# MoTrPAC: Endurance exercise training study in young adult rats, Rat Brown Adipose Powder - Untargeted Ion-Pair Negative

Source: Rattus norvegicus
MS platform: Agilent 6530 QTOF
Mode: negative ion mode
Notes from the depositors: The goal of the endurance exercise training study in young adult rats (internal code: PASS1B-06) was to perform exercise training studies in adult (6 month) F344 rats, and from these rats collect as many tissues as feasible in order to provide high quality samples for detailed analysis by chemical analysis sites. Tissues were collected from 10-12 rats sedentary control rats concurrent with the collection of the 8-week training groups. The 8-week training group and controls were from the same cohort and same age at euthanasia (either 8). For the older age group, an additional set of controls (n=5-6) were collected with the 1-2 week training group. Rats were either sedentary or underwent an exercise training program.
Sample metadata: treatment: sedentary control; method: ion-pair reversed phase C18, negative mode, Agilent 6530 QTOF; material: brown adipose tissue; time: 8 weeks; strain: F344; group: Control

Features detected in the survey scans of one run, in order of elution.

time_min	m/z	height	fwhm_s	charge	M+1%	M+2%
1.09	619.050	4.2e3	4	-	-	-
1.09	999.981	4.1e3	6	1	90	-
1.09	865.072	3.9e3	4	-	-	-
1.09	946.003	3.2e3	6	-	-	-
1.09	1095.961	3.2e3	4	-	-	-
1.11	405.027	1.4e4	6	-	-	-
1.11	746.899	1.4e4	5	-	-	-
1.11	1114.940	1.2e4	5	1	62	-
1.11	634.941	1.1e4	7	-	-	-
1.11	842.886	1.1e4	6	-	-	-
1.11	1010.904	1.1e4	6	-	-	-
1.11	1024.875	1.1e4	5	-	-	-
1.11	1163.930	1.0e4	5	1	89	-
1.11	1032.934	1.0e4	5	1	60	-
1.11	1105.948	1.0e4	5	-	-	-
1.11	1130.923	9.9e3	9	-	-	-
1.11	1113.942	9.3e3	5	-	-	-
1.11	1196.949	9.0e3	7	1	54	-
1.11	1190.898	8.5e3	5	-	-	-
1.11	1121.930	8.4e3	5	-	-	-
1.11	1064.947	8.0e3	10	-	-	-
1.11	1031.938	7.5e3	5	-	-	-
1.11	983.941	7.3e3	5	1	55	-
1.11	1097.964	7.2e3	6	-	-	-
1.11	1015.958	7.1e3	6	-	-	-
1.11	1146.944	6.9e3	9	1	105	-
1.11	1023.942	6.6e3	5	-	-	-
1.11	928.891	6.5e3	6	-	-	-
1.11	1131.913	6.5e3	6	-	-	-
1.11	603.073	6.1e3	6	-	-	-
1.11	701.056	5.9e3	6	-	-	-
1.11	1123.432	5.8e3	5	-	-	-
1.11	1066.448	5.4e3	5	2	126	-
1.11	1172.428	5.3e3	5	-	-	-
1.11	1074.441	5.3e3	4	-	-	-
1.11	1048.902	5.3e3	6	-	-	-
1.11	1164.438	5.3e3	4	2	170	-
1.11	505.091	5.2e3	6	-	-	-
1.11	1189.956	5.2e3	9	-	-	-
1.11	1082.424	5.2e3	4	2	165	-
1.11	1114.442	5.1e3	5	-	-	-
1.11	934.946	5.1e3	5	-	-	-
1.11	979.026	5.0e3	5	-	-	-
1.11	1026.876	5.0e3	5	-	-	-
1.11	1098.457	4.6e3	6	-	-	-
1.11	967.960	4.6e3	9	-	-	-
1.11	1108.010	3.8e3	6	-	-	-
1.11	1196.449	3.6e3	5	-	-	-
1.11	995.928	3.5e3	4	-	-	-
1.11	586.020	3.5e3	6	-	-	-
1.13	716.949	1.4e4	7	-	-	-
1.13	912.916	1.4e4	5	-	-	-
1.13	700.974	1.2e4	9	-	-	-
1.13	830.908	1.1e4	5	-	-	-
1.13	227.116	9.9e3	6	-	-	-
1.13	1179.904	9.7e3	6	-	-	-
1.13	1081.923	9.6e3	5	1	88	-
1.13	1016.956	8.8e3	5	1	42	-
1.13	1156.443	6.6e3	5	-	-	-
1.13	799.038	6.2e3	6	-	-	-
1.13	783.063	6.1e3	6	-	-	-
1.13	1180.930	5.4e3	9	-	-	-
1.13	438.974	5.4e3	7	-	-	-
1.13	717.031	4.7e3	6	-	-	-
1.13	925.953	4.2e3	4	-	-	-
1.13	815.012	4.2e3	4	-	-	-
1.13	145.108	4.1e3	6	-	-	-
1.13	1099.961	3.9e3	6	-	-	-
1.13	897.022	3.8e3	5	-	-	-
1.13	767.089	3.6e3	5	-	-	-
1.13	979.952	3.5e3	6	-	-	-
1.13	587.098	3.2e3	6	-	-	-
1.13	950.913	3.2e3	6	-	-	-
1.21	88.041	8.5e3	3	-	-	-
1.23	471.152	1.2e4	3	-	-	-
1.23	286.978	9.4e3	3	-	-	-
1.23	271.004	8.6e3	4	-	-	-
1.23	325.125	8.4e3	3	-	-	-
1.24	1160.216	1.4e4	3	1	39	-
1.24	971.210	1.2e4	3	-	-	-
1.24	1096.223	1.0e4	4	-	-	-
1.24	846.196	1.0e4	3	-	-	-
1.24	339.063	9.7e3	7	-	-	-
1.24	535.142	8.3e3	4	-	-	-
1.24	459.141	8.2e3	5	-	-	-
1.24	1037.200	6.5e3	3	-	-	-
1.24	875.218	5.8e3	5	-	-	-
1.24	508.123	5.5e3	4	-	-	-
1.24	918.262	5.1e3	3	-	-	-
1.24	537.007	4.0e3	4	-	-	-
1.24	521.033	3.6e3	6	-	-	-
1.24	912.049	3.5e3	4	-	-	-
1.24	787.035	3.5e3	4	-	-	-
1.24	1098.227	3.1e3	4	-	-	-
1.24	646.046	2.6e3	5	-	-	-
1.26	1091.149	7.3e3	4	-	-	-
1.26	1000.234	4.7e3	5	-	-	-
1.26	81.955	2.7e3	7	-	-	-
1.28	1123.260	1.1e4	4	1	63	55
1.28	998.242	8.9e3	5	-	-	-
